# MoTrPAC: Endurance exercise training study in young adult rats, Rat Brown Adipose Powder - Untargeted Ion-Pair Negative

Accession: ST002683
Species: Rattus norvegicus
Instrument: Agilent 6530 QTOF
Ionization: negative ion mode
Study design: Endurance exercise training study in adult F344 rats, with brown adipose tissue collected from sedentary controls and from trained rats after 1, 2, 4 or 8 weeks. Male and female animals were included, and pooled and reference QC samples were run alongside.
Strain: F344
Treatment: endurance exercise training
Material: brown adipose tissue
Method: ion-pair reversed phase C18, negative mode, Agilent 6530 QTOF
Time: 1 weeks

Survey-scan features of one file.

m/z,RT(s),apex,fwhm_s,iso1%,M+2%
310.204,19,1.6e4,7,17,-
980.017,33,4.7e5,3,23,5
982.991,33,8.0e4,3,24,-
1037.930,33,3.3e4,3,34,11
955.971,33,3.2e4,3,26,33
567.033,63,5.5e4,5,-,-
643.019,63,3.2e4,7,32,-
584.011,63,2.1e4,5,-,-
501.003,66,1.4e5,5,-,-
778.975,66,1.4e5,5,-,-
59.017,66,6.7e4,7,-,-
239.007,66,5.5e4,5,-,-
942.989,66,4.6e4,5,-,-
1040.971,66,4.2e4,5,-,-
1154.930,66,3.9e4,5,-,-
1138.954,66,3.5e4,5,33,-
599.989,66,3.3e4,5,-,-
910.908,66,3.2e4,4,-,-
730.918,66,3.2e4,4,-,-
1074.924,66,3.1e4,4,29,-
1156.933,66,2.2e4,5,36,30
1172.908,66,2.2e4,7,-,-
811.930,66,2.1e4,4,-,-
1073.929,66,1.9e4,6,-,-
1186.885,66,1.7e4,8,-,-
944.989,66,1.5e4,5,-,-
322.017,66,1.3e4,5,-,-
1073.025,68,1.2e4,6,-,-
146.082,72,5.1e4,3,-,-
104.036,73,4.1e4,3,-,-
179.057,73,2.7e4,3,-,-
306.167,73,2.5e4,3,-,-
316.116,73,2.4e4,4,-,-
131.047,73,2.2e4,3,-,-
239.078,73,1.2e4,3,-,-
410.128,74,1.8e5,3,16,11
145.062,74,1.1e5,4,-,-
285.112,74,4.5e4,4,-,-
792.244,74,2.4e4,3,-,-
402.165,74,1.6e4,3,-,-
660.156,75,8.0e4,4,-,-
381.110,75,7.8e4,4,14,-
910.186,75,5.6e4,3,-,-
785.171,75,5.6e4,3,-,-
1035.199,75,4.6e4,3,-,-
1160.213,75,4.2e4,3,-,-
787.169,75,1.6e4,3,-,-
499.052,76,2.3e5,4,15,20
874.095,76,2.0e5,4,26,36
749.081,76,1.8e5,4,22,31
999.110,76,1.4e5,4,31,45
624.066,76,1.3e5,4,17,25
1124.124,76,1.2e5,4,-,-
1126.122,76,5.6e4,4,-,-
991.174,76,1.8e4,4,-,-
1133.194,76,1.6e4,4,48,-
741.145,76,1.5e4,4,-,-
866.159,76,1.4e4,4,-,-
616.130,76,1.3e4,4,-,-
124.008,77,5.1e5,8,4,4
249.023,77,2.9e5,6,7,11
630.121,77,1.3e5,3,-,-
880.150,77,9.9e4,4,-,-
755.136,77,8.5e4,4,-,-
1005.164,77,5.6e4,4,54,-
79.958,77,4.3e4,8,-,-
1130.177,77,4.1e4,3,91,-
374.037,77,2.3e4,5,11,12
505.107,78,1.4e5,4,17,18
636.176,78,1.1e5,4,28,17
886.205,78,7.7e4,4,35,-
892.260,78,5.6e4,3,-,-
761.190,78,4.7e4,4,-,-
364.092,78,2.7e4,6,15,-
762.204,78,1.7e4,4,-,-
894.261,78,1.5e4,3,-,-
511.162,79,8.1e4,4,21,12
380.092,79,3.8e4,4,-,-
773.301,79,3.3e4,3,-,-
898.315,79,3.1e4,4,-,-
767.246,79,2.3e4,4,37,-
904.370,79,2.0e4,3,-,-
466.124,79,1.4e4,5,21,-
1154.398,79,1.3e4,4,-,-
779.356,80,1.6e5,4,31,-
88.042,80,1.0e5,5,4,-
130.063,80,9.3e4,5,6,-
648.286,80,4.2e4,4,-,-
851.402,80,3.5e4,3,-,-
367.107,80,3.4e4,4,-,-
1172.563,80,3.0e4,4,-,-
386.147,80,2.9e4,4,-,-
452.139,80,2.8e4,4,-,-
517.217,80,2.5e4,4,-,-
427.128,80,2.0e4,4,-,-
392.202,80,1.9e4,4,-,-
654.340,80,1.7e4,4,-,-
255.078,80,1.5e4,4,-,-
261.133,80,1.5e4,4,-,-
310.126,80,1.3e4,6,15,-
